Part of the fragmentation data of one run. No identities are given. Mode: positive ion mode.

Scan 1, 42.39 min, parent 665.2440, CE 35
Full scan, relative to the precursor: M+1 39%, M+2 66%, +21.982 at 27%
270.132:10, 285.182:100

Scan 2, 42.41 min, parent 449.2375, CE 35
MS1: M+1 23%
223.048:7, 233.144:20, 251.128:18,
269.204:13, 287.117:44, 315.353:5,
318.258:8, 323.290:7, 333.061:10,
338.160:13, 355.180:25, 356.104:11,
359.248:13, 373.094:9, 373.913:9,
383.920:15, 385.066:8, 386.112:9,
389.296:7, 403.177:8, 405.233:18,
407.303:6, 413.159:23, 416.352:6,
419.065:6, 431.295:100, 439.281:12,
439.966:7

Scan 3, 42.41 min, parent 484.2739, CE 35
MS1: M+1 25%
335.206:4, 420.343:4, 421.475:3,
422.438:2, 438.375:3, 448.361:11,
449.389:4, 466.416:100, 467.390:39

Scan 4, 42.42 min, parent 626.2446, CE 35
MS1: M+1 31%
185.047:3, 225.092:3, 240.263:2,
261.158:46, 279.288:2, 282.264:10,
286.338:3, 294.251:6, 297.070:3,
300.042:2, 312.185:26, 323.038:4,
330.225:97, 361.380:4, 379.225:4,
397.266:16, 414.363:3, 442.173:44,
449.056:3, 511.355:100, 539.348:15,
551.337:4, 560.790:3, 580.324:2,
590.563:2, 607.492:6, 608.341:14,
609.419:7

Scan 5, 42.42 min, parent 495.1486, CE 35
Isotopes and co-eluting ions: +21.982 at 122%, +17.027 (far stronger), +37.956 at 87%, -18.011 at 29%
151.013:16, 193.159:7, 198.911:7,
212.961:47, 217.023:5, 231.030:40,
249.008:9, 255.019:6, 267.133:5,
273.054:5, 297.091:8, 321.286:7,
339.134:13, 353.056:4, 357.158:14,
370.875:8, 389.211:36, 425.226:17,
433.088:4, 436.113:4, 443.124:27,
450.274:3, 451.482:4, 452.389:5,
461.045:37, 478.317:100, 479.286:75,
486.994:5

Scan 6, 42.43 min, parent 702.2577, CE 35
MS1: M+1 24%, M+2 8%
283.184:15, 303.047:14, 315.140:78,
316.185:14, 328.326:8, 446.662:10,
458.220:8, 474.977:17, 476.029:19,
477.201:16, 478.152:39, 509.321:8,
520.798:21, 522.811:100, 524.024:60,
573.392:10, 574.487:14, 581.848:11,
639.383:8, 640.509:20, 641.563:30,
659.479:13, 660.763:19, 662.344:9,
667.544:11, 679.579:22, 684.629:37,
685.471:33

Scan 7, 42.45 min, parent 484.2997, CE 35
366.283:2, 420.356:5, 422.415:2,
448.372:12, 466.387:100

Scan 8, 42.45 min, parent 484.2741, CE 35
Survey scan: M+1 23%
366.309:2, 420.415:5, 422.511:3,
438.409:2, 448.414:12, 449.441:4,
466.419:100, 467.426:33

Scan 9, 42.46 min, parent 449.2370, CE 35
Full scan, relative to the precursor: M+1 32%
203.075:8, 215.112:9, 233.126:24,
251.082:21, 269.243:21, 287.212:58,
317.195:7, 323.140:6, 325.062:9,
352.796:5, 355.257:14, 375.066:10,
378.247:5, 384.060:28, 386.164:6,
395.392:12, 402.478:11, 403.381:21,
405.387:8, 411.341:7, 413.167:30,
414.056:6, 430.521:45, 431.234:100,
432.229:9, 437.888:9, 439.443:8,
440.290:13

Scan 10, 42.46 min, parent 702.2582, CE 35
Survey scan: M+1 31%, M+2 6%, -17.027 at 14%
283.205:9, 307.280:3, 315.164:65,
316.171:16, 369.376:4, 411.434:5,
452.544:6, 476.122:8, 477.050:26,
477.976:4, 480.347:3, 518.449:6,
522.778:100, 523.802:8, 527.580:4,
572.471:4, 627.677:3, 638.271:6,
640.561:8, 641.527:4, 645.383:8,
649.423:3, 659.390:4, 666.354:8,
671.882:3, 679.212:3, 684.464:22,
685.433:13

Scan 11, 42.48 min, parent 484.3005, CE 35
420.376:5, 448.370:12, 466.394:100

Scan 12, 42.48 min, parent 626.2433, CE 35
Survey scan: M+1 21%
261.156:41, 277.001:3, 282.164:5,
286.223:2, 294.258:6, 297.021:2,
299.968:4, 312.260:24, 330.281:94,
361.234:3, 362.295:3, 379.360:2,
397.304:6, 442.259:38, 445.313:2,
449.288:2, 511.405:100, 533.133:2,
539.260:7, 551.201:7, 581.325:4,
590.410:2, 607.338:5, 608.321:15,
609.418:5

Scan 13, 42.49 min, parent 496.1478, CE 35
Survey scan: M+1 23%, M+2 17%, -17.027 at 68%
151.084:16, 193.108:6, 199.058:5,
213.105:65, 217.111:9, 231.100:63,
249.063:11, 255.101:17, 267.096:5,
297.120:14, 303.171:9, 321.216:11,
339.217:30, 357.029:27, 367.406:5,
389.137:47, 393.286:9, 415.165:6,
425.321:8, 431.204:5, 443.247:40,
459.354:5, 460.417:18, 461.296:63,
477.430:14, 478.555:88, 479.373:100,
487.059:6

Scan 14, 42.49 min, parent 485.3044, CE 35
420.406:5, 422.475:2, 448.388:12,
449.392:4, 466.401:100, 467.411:35

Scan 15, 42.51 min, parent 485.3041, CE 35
366.328:2, 420.438:4, 422.401:3,
448.420:11, 449.406:3, 466.423:100,
467.386:35

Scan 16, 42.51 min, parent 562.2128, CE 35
177.103:8, 233.195:7, 236.995:25,
285.135:10, 327.088:9, 363.153:14,
380.459:12, 381.243:10, 382.199:25,
396.453:8, 399.435:12, 400.475:13,
414.424:15, 431.152:15, 432.521:16,
449.144:7, 472.511:8, 509.325:17,
514.223:13, 515.570:8, 516.215:21,
517.235:10, 525.368:11, 526.887:24,
543.322:36, 544.294:100, 545.063:29,
548.183:7

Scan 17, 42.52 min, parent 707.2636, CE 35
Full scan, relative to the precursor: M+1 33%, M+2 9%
231.213:2, 249.206:100, 324.151:5,
363.075:8, 377.764:2, 380.977:32,
406.392:3, 407.265:4, 487.771:2,
513.213:3, 527.277:2, 531.499:3,
543.112:21, 544.199:13, 545.285:68,
546.362:5, 574.320:4, 577.934:3,
644.073:2, 657.333:6, 663.652:3,
676.325:15, 688.547:9, 689.407:10

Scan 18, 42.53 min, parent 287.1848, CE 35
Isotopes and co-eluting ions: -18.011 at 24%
84.965:7, 98.962:9, 121.093:6,
135.101:13, 149.181:5, 153.167:15,
155.115:6, 161.145:11, 163.039:5,
165.166:5, 175.040:7, 179.212:16,
187.228:8, 189.120:12, 194.991:7,
197.117:31, 203.127:34, 215.133:10,
221.213:18, 225.109:5, 227.024:6,
233.187:30, 239.228:17, 251.217:72,
257.205:5, 259.223:8, 269.198:100,
270.303:6

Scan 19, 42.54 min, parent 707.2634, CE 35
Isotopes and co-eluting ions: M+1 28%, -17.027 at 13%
249.176:100, 301.277:2, 304.076:3,
331.941:4, 363.062:16, 380.797:28,
381.426:9, 439.257:3, 453.332:2,
463.160:3, 507.429:2, 509.489:3,
527.306:4, 543.235:27, 544.326:9,
545.288:64, 546.340:7, 573.634:2,
616.392:2, 647.706:2, 663.436:4,
670.609:5, 676.325:22, 688.217:9,
689.404:13

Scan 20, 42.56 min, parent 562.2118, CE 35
177.048:24, 201.173:13, 237.069:67,
278.301:9, 302.993:18, 362.716:9,
363.421:12, 381.017:24, 382.101:15,
382.765:19, 399.368:12, 414.444:13,
429.335:13, 430.388:9, 467.283:11,
474.725:9, 496.867:16, 497.717:21,
508.670:9, 515.992:11, 524.610:12,
525.498:11, 526.587:14, 538.839:10,
543.407:34, 544.278:100, 545.065:77,
552.344:15

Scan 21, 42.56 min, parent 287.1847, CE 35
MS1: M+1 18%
84.997:6, 99.042:9, 124.952:6,
133.126:6, 149.000:13, 153.075:10,
161.135:14, 175.184:9, 177.074:6,
179.146:18, 185.058:6, 187.134:6,
189.095:10, 197.093:17, 203.063:32,
215.195:8, 221.108:19, 225.122:6,
227.108:8, 233.109:35, 239.237:22,
241.205:9, 243.126:6, 245.163:5,
251.154:69, 259.117:6, 269.218:100,
270.260:8

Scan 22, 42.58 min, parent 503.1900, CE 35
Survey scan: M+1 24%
147.075:4, 161.048:7, 175.078:8,
179.055:3, 185.143:2, 187.165:2,
217.174:4, 279.231:4, 291.148:11,
311.161:43, 323.188:100, 335.162:2,
341.247:20, 371.188:4, 415.231:3,
431.341:3, 436.749:3, 473.150:2,
484.367:4, 485.327:16

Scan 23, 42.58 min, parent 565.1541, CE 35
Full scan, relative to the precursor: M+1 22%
271.057:100, 403.202:4, 433.106:46

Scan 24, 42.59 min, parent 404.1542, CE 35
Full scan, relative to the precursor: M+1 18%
193.115:6, 211.009:15, 351.280:3,
369.127:100

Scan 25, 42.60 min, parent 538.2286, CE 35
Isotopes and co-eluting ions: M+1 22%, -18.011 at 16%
160.970:2, 193.085:3, 279.144:2,
311.238:30, 323.201:23, 329.309:3,
340.409:4, 341.054:36, 358.235:2,
358.893:20, 502.338:19, 503.105:100,
520.443:7, 521.236:2

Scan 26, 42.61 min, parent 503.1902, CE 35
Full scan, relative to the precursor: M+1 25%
161.021:9, 175.009:6, 179.037:4,
187.086:3, 217.057:5, 291.251:9,
311.234:41, 323.215:100, 341.235:22,
371.209:4, 484.307:2, 485.276:10

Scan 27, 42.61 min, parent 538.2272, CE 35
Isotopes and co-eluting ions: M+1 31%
161.096:2, 193.036:3, 311.179:27,
323.192:21, 329.203:5, 341.123:37,
358.947:22, 502.301:15, 502.998:100,
519.428:2, 521.182:2

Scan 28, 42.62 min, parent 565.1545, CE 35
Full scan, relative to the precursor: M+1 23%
271.061:100, 403.223:4, 433.100:47

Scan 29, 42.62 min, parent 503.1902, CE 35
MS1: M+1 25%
161.057:7, 175.115:7, 176.051:5,
217.108:8, 279.318:4, 280.175:4,
291.244:4, 292.168:11, 311.139:12,
312.166:39, 317.335:4, 323.163:41,
324.182:100, 335.315:3, 340.124:3,
341.210:15, 342.219:16, 372.373:4,
375.109:4, 390.116:5, 416.297:3,
430.775:3, 441.472:3, 460.258:4,
470.129:4, 481.808:10, 485.023:7,
486.254:15

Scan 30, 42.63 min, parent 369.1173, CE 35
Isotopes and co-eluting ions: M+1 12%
136.960:3, 140.923:6, 159.040:3,
168.977:4, 177.089:3, 186.983:7,
193.053:100, 197.055:5, 215.050:22,
233.097:3, 235.144:39, 277.078:10,
305.218:5, 315.223:2, 323.132:4,
327.249:3, 333.178:25, 350.363:3,
351.142:27

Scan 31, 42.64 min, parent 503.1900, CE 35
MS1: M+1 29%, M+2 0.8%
161.037:14, 162.117:4, 175.132:3,
176.062:5, 179.067:3, 217.048:3,
273.869:2, 291.265:2, 292.304:12,
311.128:17, 312.247:41, 323.186:50,
324.233:100, 341.115:10, 342.229:20,
357.224:2, 358.355:2, 371.269:11,
485.376:11, 486.251:16, 487.491:5,
495.832:6

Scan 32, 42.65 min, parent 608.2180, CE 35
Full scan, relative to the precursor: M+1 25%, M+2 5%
181.036:12, 188.943:5, 193.021:7,
205.065:42, 213.089:4, 230.910:11,
233.120:4, 247.104:33, 249.234:7,
271.092:15, 289.112:29, 341.129:6,
359.173:49, 360.174:10, 374.999:19,
393.006:56, 410.761:27, 411.418:5,
429.175:19, 431.243:4, 433.198:5,
446.307:5, 479.278:5, 503.268:4,
572.987:8, 589.232:9, 590.306:36,
591.424:100

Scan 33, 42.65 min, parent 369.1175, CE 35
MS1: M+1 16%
137.011:5, 141.029:5, 158.996:3,
169.076:3, 177.081:3, 187.025:5,
193.041:100, 197.116:6, 215.039:22,
233.127:4, 235.051:38, 277.002:12,
305.129:8, 315.169:3, 323.175:2,
327.147:3, 333.148:29, 351.038:26

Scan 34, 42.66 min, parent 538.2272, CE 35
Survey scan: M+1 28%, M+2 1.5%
193.094:3, 279.034:2, 311.137:26,
312.147:16, 323.156:18, 324.246:13,
328.951:3, 330.020:2, 341.059:42,
342.133:17, 358.861:21, 359.986:13,
502.349:18, 503.062:100, 504.086:88,
520.528:5, 521.317:3

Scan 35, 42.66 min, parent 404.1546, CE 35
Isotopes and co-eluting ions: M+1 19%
193.024:5, 211.026:15, 351.188:4,
369.159:100

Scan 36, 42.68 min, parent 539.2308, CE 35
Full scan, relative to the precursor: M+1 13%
193.057:2, 311.159:19, 312.145:8,
323.134:15, 324.193:6, 329.121:3,
341.012:28, 342.145:12, 358.891:17,
359.960:5, 502.382:18, 503.062:100,
504.074:36, 520.362:3, 521.234:3

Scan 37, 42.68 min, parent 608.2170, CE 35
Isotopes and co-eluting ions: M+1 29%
180.960:17, 189.028:8, 205.081:54,
230.989:16, 247.147:52, 249.026:7,
271.241:19, 289.177:60, 307.131:7,
324.195:6, 341.207:8, 359.189:45,
360.175:16, 374.677:9, 375.280:23,
393.070:100, 410.399:9, 411.151:34,
428.746:55, 434.244:8, 445.308:5,
446.142:13, 547.239:8, 561.341:7,
573.257:5, 589.086:8, 590.168:28,
591.384:97

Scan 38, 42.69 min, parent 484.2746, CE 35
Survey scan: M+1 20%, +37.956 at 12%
366.326:2, 420.443:5, 448.390:12,
466.352:100, 467.323:6

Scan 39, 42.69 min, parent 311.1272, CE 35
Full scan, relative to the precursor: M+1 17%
137.030:4, 161.070:3, 187.045:15,
247.167:5, 251.136:12, 279.124:100,
281.130:3, 283.208:4, 296.118:15

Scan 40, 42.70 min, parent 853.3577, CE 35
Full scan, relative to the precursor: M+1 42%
732.445:20, 750.360:100, 768.226:54,
835.380:9

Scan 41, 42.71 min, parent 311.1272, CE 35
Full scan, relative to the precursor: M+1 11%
137.035:4, 161.013:3, 187.023:15,
247.067:4, 251.204:12, 279.107:100,
280.170:3, 281.131:4, 283.134:3,
296.131:16

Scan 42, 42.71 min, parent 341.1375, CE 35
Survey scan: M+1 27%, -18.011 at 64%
136.995:68, 160.993:19, 162.074:3,
175.021:45, 179.058:8, 187.123:2,
205.074:3, 217.028:12, 291.166:8,
295.215:3, 302.836:5, 305.113:2,
309.266:7, 311.158:31, 313.329:5,
323.189:100, 325.222:3

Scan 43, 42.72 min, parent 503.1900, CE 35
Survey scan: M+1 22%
161.095:16, 179.177:15, 255.217:14,
269.085:13, 291.192:24, 293.211:23,
296.329:16, 312.233:39, 313.278:37,
323.185:34, 324.293:100, 325.200:77,
341.403:29, 342.776:15, 343.384:28,
357.083:13, 361.214:14, 373.260:45,
379.822:25, 417.420:16, 423.470:24,
431.341:17, 443.278:20, 444.246:15,
461.435:32, 469.170:52, 486.796:90,
487.503:24

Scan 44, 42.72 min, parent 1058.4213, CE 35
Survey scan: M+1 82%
496.408:67, 524.428:46, 540.321:61,
626.315:27, 655.560:48, 685.566:41,
745.551:42, 757.285:64, 863.561:24,
870.972:72, 878.219:35, 891.677:70,
896.244:47, 911.438:28, 917.045:68,
925.635:50, 927.723:32, 1004.316:13,
1022.595:50, 1035.706:100, 1039.284:19,
1040.564:45, 1041.487:19, 1046.713:91

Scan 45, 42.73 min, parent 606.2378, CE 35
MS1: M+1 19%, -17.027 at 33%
213.058:3, 235.018:3, 253.152:16,
264.099:3, 271.096:4, 279.201:3,
289.100:11, 307.211:4, 391.375:2,
394.416:4, 407.804:3, 423.118:3,
426.249:4, 433.182:41, 447.270:4,
450.731:17, 482.159:3, 503.194:5,
532.539:3, 545.934:4, 559.176:100,
560.222:47, 561.385:3, 562.118:2,
569.862:12, 571.269:4, 587.431:26,
588.418:20

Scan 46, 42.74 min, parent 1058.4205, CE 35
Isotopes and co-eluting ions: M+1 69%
442.364:17, 554.136:23, 555.061:34,
557.368:34, 559.364:32, 587.490:13,
605.561:79, 615.781:26, 642.542:27,
763.340:29, 861.404:72, 881.781:53,
909.074:18, 923.902:15, 929.154:20,
960.636:19, 1014.439:100, 1022.901:48,
1042.513:41

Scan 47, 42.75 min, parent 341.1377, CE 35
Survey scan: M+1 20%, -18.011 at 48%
122.054:2, 137.042:81, 147.115:4,
161.033:25, 175.035:62, 177.080:4,
178.998:8, 185.086:2, 187.065:3,
205.120:2, 217.141:11, 281.166:2,
291.224:9, 303.053:3, 308.237:3,
309.204:6, 311.130:27, 313.253:6,
323.114:100, 325.236:3

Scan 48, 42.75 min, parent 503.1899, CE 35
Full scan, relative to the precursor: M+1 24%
161.103:27, 162.130:10, 175.165:11,
187.210:7, 214.981:6, 291.155:8,
293.285:5, 311.133:23, 312.237:17,
313.224:60, 323.357:71, 324.250:45,
325.246:100, 334.921:9, 337.342:9,
343.055:11, 367.294:5, 373.433:6,
379.389:5, 390.737:8, 423.773:7,
444.212:5, 475.123:10, 478.294:5,
481.818:5, 486.413:21, 487.294:24,
490.734:9

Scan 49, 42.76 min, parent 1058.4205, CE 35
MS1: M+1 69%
347.118:13, 399.292:100, 627.305:11,
651.652:18, 665.215:24, 714.479:11,
780.583:23, 795.370:46, 807.375:12,
815.346:35, 895.838:35, 926.673:18,
927.519:92, 928.603:43, 984.142:23,
1005.996:86, 1014.957:71, 1015.853:39,
1019.472:38, 1041.483:42

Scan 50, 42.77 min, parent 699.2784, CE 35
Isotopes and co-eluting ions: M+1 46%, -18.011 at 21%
651.710:2, 663.384:4, 669.358:8,
681.378:100

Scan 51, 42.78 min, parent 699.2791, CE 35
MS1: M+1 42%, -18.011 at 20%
533.341:3, 669.477:5, 681.418:100

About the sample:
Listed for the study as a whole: Petroselinum crispum, blank sample
Instrument: LTQ-FT (Thermo Fisher Scientific)
Sample: treatment: cultivation shelf grown; cultivar: Paramount; tissue: root; organism: Petroselinum crispum
Data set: LC-MS analysis of parsley
